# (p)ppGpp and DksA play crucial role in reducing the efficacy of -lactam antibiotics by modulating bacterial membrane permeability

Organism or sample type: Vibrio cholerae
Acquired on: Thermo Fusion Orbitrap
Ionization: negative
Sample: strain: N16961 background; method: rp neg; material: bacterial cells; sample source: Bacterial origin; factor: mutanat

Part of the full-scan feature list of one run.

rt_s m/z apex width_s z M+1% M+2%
716 175.9686 2.7e4 59 - - -
716 182.8588 2.7e4 18 - - -
716 138.8708 2.6e4 20 - - -
716 305.9268 2.5e4 23 - - -
716 199.8490 2.4e4 20 - - -
716 234.9119 2.1e4 27 - - -
716 187.8610 2.1e4 32 - - -
716 182.8609 2.0e4 18 - - -
716 188.8938 1.9e4 32 - - -
716 278.9078 1.5e4 21 - - -
716 189.8580 1.5e4 16 - - -
716 899.5071 1.3e4 29 - - -
716 330.8776 1.3e4 20 - - -
716 706.8219 1.3e4 20 - - -
716 396.8682 1.2e4 21 - - -
716 286.9699 1.1e4 29 - - -
716 260.9023 1.1e4 18 - - -
716 172.8679 1.1e4 21 - - -
716 119.9074 1.1e4 36 - - -
716 183.9145 1.1e4 23 - - -
716 311.8756 1.1e4 20 - - -
716 447.8505 1.0e4 21 - - -
716 217.8656 8.7e3 14 - - -
716 515.8378 8.1e3 14 - - -
716 379.8630 7.6e3 18 - - -
716 622.8571 7.3e3 16 - - -
716 376.8945 5.8e3 12 - - -
716 205.8840 5.7e3 12 - - -
718 181.9174 3.0e4 27 - - -
718 525.8667 2.3e4 27 - - -
718 199.8511 2.2e4 12 - - -
718 328.8808 1.9e4 25 - - -
718 184.8579 1.8e4 18 - - -
718 825.4700 1.7e4 32 1 56 -
718 249.9050 1.7e4 25 - - -
718 201.8481 1.6e4 14 - - -
718 216.9372 1.5e4 45 - - -
718 587.8373 1.2e4 18 - - -
718 246.9366 1.2e4 32 - - -
718 144.9039 1.1e4 27 - - -
718 205.8397 1.1e4 14 - - -
718 318.8520 9.2e3 20 - - -
718 332.8765 8.8e3 20 - - -
718 322.9170 8.3e3 16 - - -
718 319.8896 8.2e3 25 - - -
718 774.8096 6.6e3 9 - - -
718 466.8522 5.2e3 11 - - -
720 200.9196 2.6e4 34 - - -
720 156.9296 2.6e4 32 - - -
720 321.2107 2.6e4 16 - - -
720 140.8678 1.8e4 20 - - -
720 202.9184 1.7e4 30 - - -
720 338.8941 1.7e4 21 - - -
720 593.8542 1.6e4 25 - - -
720 167.9317 1.2e4 29 - - -
720 114.9896 9.8e3 29 - - -
720 258.8784 8.7e3 21 - - -
720 320.8489 8.5e3 16 - - -
720 256.8814 8.5e3 20 - - -
720 358.8610 8.2e3 30 - - -
720 290.8736 7.6e3 21 - - -
720 500.8445 6.9e3 23 - - -
720 125.8730 6.5e3 16 - - -
720 473.8529 6.2e3 18 - - -
720 398.8652 5.8e3 18 - - -
721 243.9563 2.2e4 43 - - -
721 266.9102 2.1e4 27 - - -
721 545.2290 2.0e4 27 1 35 -
721 190.8908 1.8e4 25 - - -
721 317.8925 1.8e4 32 - - -
721 302.8994 1.8e4 30 - - -
721 110.9428 1.6e4 34 - - -
721 566.8352 1.5e4 25 - - -
721 571.2447 1.3e4 34 - - -
721 146.9008 1.3e4 20 - - -
721 370.8869 1.1e4 43 - - -
721 379.9222 1.1e4 37 - - -
721 513.3105 9.0e3 11 - - -
721 634.8229 8.9e3 32 - - -
721 654.8083 7.9e3 12 - - -
721 441.9018 7.6e3 30 - - -
721 136.9322 7.5e3 16 - - -
721 114.9385 7.5e3 30 - - -
721 156.8955 6.8e3 16 - - -
723 385.8800 2.1e4 23 - - -
723 334.8977 1.6e4 27 - - -
723 185.9112 1.5e4 28 - - -
723 324.8689 1.5e4 23 - - -
723 456.8625 1.4e4 34 - - -
723 276.9240 1.4e4 25 - - -
723 268.9072 1.3e4 27 - - -
723 406.8812 1.1e4 27 - - -
723 326.8659 1.0e4 20 - - -
723 660.8252 9.8e3 27 - - -
723 112.9397 8.9e3 27 - - -
723 419.8754 8.2e3 21 - - -
723 388.8746 8.2e3 41 - - -
723 560.8867 7.7e3 37 - - -
723 209.9191 7.7e3 48 - - -
723 228.9029 7.0e3 34 - - -
723 248.0802 6.1e3 18 - - -
723 339.8777 5.0e3 18 - - -
725 394.8921 3.0e4 37 - - -
725 463.8962 2.4e4 46 - - -
725 524.8500 1.5e4 32 - - -
725 225.9267 1.4e4 18 - - -
725 198.9316 1.1e4 41 - - -
725 352.9123 1.1e4 43 - - -
725 336.8946 1.0e4 28 - - -
725 344.9115 9.5e3 39 - - -
725 270.9060 8.5e3 27 - - -
725 661.8418 7.7e3 23 - - -
725 159.9818 6.8e3 18 - - -
725 218.9345 6.0e3 25 - - -
725 146.9829 5.2e3 43 - - -
725 396.8517 5.0e3 16 - - -
725 455.8640 4.4e3 25 - - -
727 582.8810 2.2e4 43 - - -
727 158.9285 2.1e4 30 - - -
727 412.8991 1.3e4 39 - - -
727 492.8990 1.2e4 37 - - -
727 453.8674 1.1e4 37 - - -
727 479.8699 1.1e4 41 - - -
727 343.8949 8.8e3 32 - - -
727 438.8742 8.1e3 27 - - -
727 231.8958 5.6e3 23 - - -
727 702.8102 5.6e3 18 - - -
727 582.8090 5.5e3 21 - - -
729 462.8799 2.1e4 37 - - -
729 644.8516 1.9e4 32 - - -
729 592.8378 1.5e4 28 - - -
729 379.9311 1.4e4 43 - - -
729 91.0139 1.2e4 35 - - -
729 384.8633 1.2e4 41 - - -
729 430.9286 8.8e3 46 - - -
729 394.8533 7.6e3 27 - - -
729 520.8387 6.5e3 30 - - -
729 376.9038 5.8e3 50 - - -
729 386.8615 5.6e3 25 - - -
729 561.2238 5.3e3 18 - - -
729 506.8619 5.0e3 11 - - -
730 294.9536 3.2e4 68 - - -
730 306.9193 3.0e4 57 - - -
730 436.8772 2.0e4 41 - - -
730 442.8941 1.4e4 44 - - -
730 404.8821 1.3e4 28 - - -
730 170.9442 1.2e4 44 - - -
730 308.9164 1.0e4 48 - - -
730 712.8389 8.2e3 28 - - -
730 296.8905 8.1e3 44 - - -
730 480.8864 7.5e3 44 - - -
730 609.8280 6.7e3 25 - - -
730 292.9870 6.3e3 25 - - -
730 578.8692 5.5e3 41 - - -
730 628.8742 5.2e3 18 - - -
730 393.8940 4.4e3 34 - - -
730 718.8560 4.2e3 18 - - -
732 402.8852 2.3e4 28 - - -
732 531.8836 2.1e4 43 - - -
732 530.8673 1.7e4 34 - - -
732 323.9094 1.7e4 67 - - -
732 240.9288 1.2e4 57 - - -
732 572.8521 1.1e4 39 - - -
732 599.8712 1.1e4 48 - - -
732 328.9038 9.3e3 41 - - -
732 260.9164 9.1e3 50 - - -
732 485.8872 9.0e3 37 - - -
732 392.8565 8.9e3 30 - - -
732 521.8548 8.9e3 44 - - -
732 452.8512 8.6e3 23 - - -
732 239.9876 8.1e3 32 - - -
732 640.8402 7.3e3 28 - - -
732 91.2348 6.5e3 28 - - -
732 615.8451 6.4e3 39 - - -
732 447.9095 6.3e3 32 - - -
732 728.8129 6.3e3 20 - - -
732 90.7729 6.0e3 30 - - -
732 339.8834 5.5e3 35 - - -
732 296.9513 5.5e3 32 - - -
734 264.9346 2.2e4 41 - - -
734 504.8647 1.6e4 44 - - -
734 598.8547 1.4e4 37 - - -
734 162.9398 1.4e4 34 - - -
734 650.8684 1.2e4 28 - - -
734 547.8575 1.2e4 32 - - -
734 417.8998 1.2e4 43 - - -
734 396.8912 1.1e4 34 - - -
734 666.8425 7.6e3 34 - - -
734 230.9000 5.4e3 53 - - -
734 147.9700 4.7e3 41 - - -
736 362.9410 3.2e4 53 - - -
736 401.9257 2.4e4 55 - - -
736 332.9221 2.3e4 37 - - -
736 411.8823 1.5e4 44 - - -
736 311.9437 1.4e4 44 - - -
736 459.8845 7.5e3 51 - - -
736 548.8737 6.4e3 43 - - -
736 254.9058 5.0e3 35 - - -
736 683.8325 4.9e3 12 - - -
736 475.8587 4.8e3 27 - - -
736 408.8872 4.1e3 18 - - -
736 595.8594 4.0e3 30 - - -
736 470.8577 3.8e3 14 - - -
736 616.8619 3.5e3 21 - - -
736 546.8416 3.2e3 16 - - -
737 349.9123 1.1e4 41 - - -
737 257.9191 7.6e3 34 - - -
737 316.8755 6.7e3 43 - - -
737 407.8710 5.6e3 32 - - -
737 614.8283 4.7e3 21 - - -
737 366.9025 4.4e3 30 - - -
737 176.9695 4.0e3 16 - - -
739 154.9741 2.8e4 41 - - -
739 374.9067 1.9e4 50 - - -
739 174.0020 1.9e4 43 - - -
739 588.8981 1.1e4 51 - - -
739 536.8846 8.4e3 43 - - -
739 390.8808 7.2e3 32 - - -
739 317.9515 6.8e3 51 - - -
739 281.9248 6.3e3 44 - - -
739 145.9496 6.0e3 66 - - -
739 447.9187 5.9e3 39 - - -
739 604.8720 5.8e3 39 - - -
739 621.8622 5.7e3 21 - - -
739 469.8411 5.6e3 16 - - -
739 498.9161 5.2e3 58 - - -
739 734.8300 5.2e3 27 - - -
739 269.2124 5.2e3 62 - - -
739 537.8286 4.9e3 20 - - -
741 400.9096 1.7e4 28 - - -
741 537.9007 1.0e4 51 - - -
741 594.8422 4.5e3 27 - - -
743 255.9220 1.2e4 74 - - -
743 391.8969 1.1e4 44 - - -
743 114.9896 8.9e3 16 - - -
743 510.8816 7.9e3 44 - - -
743 322.8932 7.3e3 34 - - -
743 589.8426 6.8e3 34 - - -
743 486.9032 6.8e3 43 - - -
743 166.9941 5.3e3 34 - - -
743 187.9344 4.4e3 94 - - -
743 564.8477 4.3e3 12 - - -
743 232.9351 3.5e3 11 - - -
744 469.9132 1.8e4 44 - - -
744 588.8257 7.3e3 39 - - -
744 130.9790 5.7e3 23 - - -
744 458.8686 5.5e3 25 - - -
744 298.8875 5.3e3 44 - - -
744 367.9067 5.1e3 50 - - -
744 200.0632 4.0e3 16 - - -
746 452.9230 2.7e4 51 - - -
746 132.8677 2.4e4 16 - - -
746 90.9934 1.7e4 9 - - -
746 177.9569 1.3e4 73 - - -
746 605.8885 7.1e3 35 - - -
746 526.8559 6.9e3 21 - - -
746 667.8588 6.6e3 48 - - -
746 172.9413 4.7e3 48 - - -
746 255.2331 3.1e3 12 - - -
746 672.8594 3.1e3 18 - - -
746 220.9658 2.9e3 27 - - -
748 520.9105 2.3e4 27 - - -
748 468.8969 1.4e4 37 - - -
748 280.9384 1.3e4 34 - - -
748 91.0114 1.0e4 39 - - -
748 112.9999 7.8e3 18 - - -
748 172.9578 6.7e3 41 - - -
748 244.9717 6.6e3 32 - - -
748 136.8626 6.6e3 16 - - -
748 130.9575 5.5e3 48 - - -
748 110.9851 4.4e3 18 - - -
748 126.9791 3.9e3 35 - - -
750 204.9568 1.2e4 50 - - -
750 181.9766 6.4e3 50 - - -
750 566.9036 4.9e3 19 - - -
750 547.9574 4.1e3 37 - - -
750 346.0561 4.1e3 28 - - -
750 218.9634 3.9e3 14 - - -
750 215.0099 2.9e3 21 - - -
752 184.9503 8.4e3 37 - - -
752 313.8807 4.9e3 69 - - -
752 444.8912 4.5e3 23 - - -
752 193.0353 4.0e3 11 - - -
752 195.9393 3.2e3 11 - - -
752 570.8652 3.2e3 12 - - -
753 134.0471 2.3e4 39 - - -
753 201.9324 6.7e3 28 - - -
753 330.9209 4.5e3 35 - - -
753 554.8907 4.1e3 27 - - -
753 537.8282 4.1e3 9 - - -
753 179.0349 3.8e3 78 - - -
753 186.9340 3.2e3 30 - - -
753 141.0192 3.1e3 19 - - -
755 132.0301 6.1e3 57 - - -
755 527.8720 5.9e3 43 - - -
755 219.9516 5.8e3 69 - - -
755 237.9562 4.0e3 21 - - -
755 502.8775 4.0e3 25 - - -
755 610.6298 3.3e3 14 - - -
755 315.9336 2.8e3 14 - - -
755 235.9088 2.6e3 11 - - -
757 428.8725 5.3e3 16 - - -
759 91.0144 1.5e4 34 - - -
759 511.8529 4.2e3 44 - - -
759 231.9555 2.4e3 11 - - -
760 90.9954 1.0e4 34 - - -
760 159.9862 4.3e3 19 - - -
760 155.0712 3.7e3 28 - - -
760 136.9322 3.5e3 11 - - -
762 96.9599 2.8e4 21 - - -
762 388.8913 4.4e3 12 - - -
762 327.8594 4.1e3 46 - - -
764 136.8630 1.7e4 61 - - -
764 114.9897 8.5e3 66 - - -
764 320.9534 5.7e3 51 - - -
764 174.8279 4.6e3 21 - - -
764 232.9446 4.4e3 43 - - -
764 222.9498 4.3e3 11 - - -
764 138.8600 2.9e3 27 - - -
764 135.0450 2.9e3 9 - - -
764 456.8787 2.7e3 14 - - -
764 158.0458 2.5e3 12 - - -
766 134.0471 2.8e4 18 - - -
766 596.1656 1.2e4 57 - - -
766 135.0311 3.4e3 18 - - -
766 306.9242 3.1e3 41 - - -
766 262.9120 3.0e3 9 - - -
768 100.9334 3.1e4 30 - - -
768 129.0556 2.0e4 89 - - -
768 90.9929 1.2e4 5 - - -
768 233.9307 9.4e3 41 - - -
768 211.9181 7.6e3 80 - - -
768 584.1741 4.9e3 27 - - -
768 430.0116 4.7e3 85 - - -
769 146.0457 4.1e3 27 - - -
769 104.0351 3.1e3 12 - - -
771 192.9934 2.6e4 57 - - -
771 656.8855 3.1e3 18 - - -
773 718.8559 4.0e3 23 - - -
773 146.9829 3.9e3 14 - - -
773 204.9935 3.0e3 12 - - -
775 91.0139 1.6e4 11 - - -
775 242.9760 1.0e4 52 - - -
775 561.5406 6.0e3 59 - - -
775 174.8288 5.9e3 23 - - -
775 176.9521 3.4e3 19 - - -
775 112.9707 2.9e3 21 - - -
776 193.0354 3.8e3 37 - - -
776 272.9122 2.7e3 19 - - -
778 270.9710 1.1e4 48 - - -
778 172.0979 3.7e3 12 - - -
778 380.9003 3.0e3 23 - - -
778 91.0545 2.8e3 25 - - -
780 112.9990 1.6e4 41 - - -
780 90.9932 1.3e4 12 - - -
780 127.0399 5.6e3 64 - - -
780 199.8499 3.9e3 34 - - -
780 142.9750 3.8e3 50 - - -
780 318.9298 3.7e3 23 - - -
780 275.9188 3.7e3 14 - - -
780 194.9887 2.9e3 9 - - -
782 191.0197 4.4e3 52 - - -
783 202.9609 6.0e3 57 - - -
783 91.2348 5.1e3 29 - - -
783 164.9984 4.7e3 57 - - -
783 482.8997 4.7e3 37 - - -
783 222.9503 3.9e3 12 - - -
783 156.0301 2.6e3 16 - - -
785 111.0086 3.0e3 44 - - -
785 403.9073 2.9e3 12 - - -
787 147.9700 3.8e3 20 - - -
787 177.0404 3.8e3 11 - - -
787 330.8993 3.1e3 34 - - -
787 133.0141 2.9e3 19 - - -
787 76.0119 2.8e3 25 - - -
787 112.0038 2.6e3 27 - - -
789 101.0242 3.2e4 64 - - -
789 146.9876 4.3e3 64 - - -
789 387.8761 3.8e3 37 - - -
789 410.9354 3.7e3 23 - - -
789 125.0242 3.3e3 18 - - -
789 141.0192 3.1e3 37 - - -
789 554.8910 2.5e3 12 - - -
791 90.7730 7.2e3 37 - - -
791 91.2348 6.3e3 28 - - -
791 321.9046 4.1e3 20 - - -
791 354.9454 3.6e3 34 - - -
791 292.9583 3.2e3 9 - - -
792 146.9828 3.4e3 25 - - -
794 171.8318 5.8e3 37 - - -
794 237.9079 2.9e3 25 - - -
794 256.8219 2.5e3 9 - - -
796 402.9954 4.1e3 30 - - -
796 208.9321 3.2e3 36 - - -
796 408.8870 3.2e3 27 - - -
796 218.9323 3.1e3 14 - - -
796 508.8765 2.5e3 16 - - -
798 197.8898 3.0e4 7 - - -
798 394.8911 2.8e4 7 - - -
798 102.9486 2.8e4 7 - - -
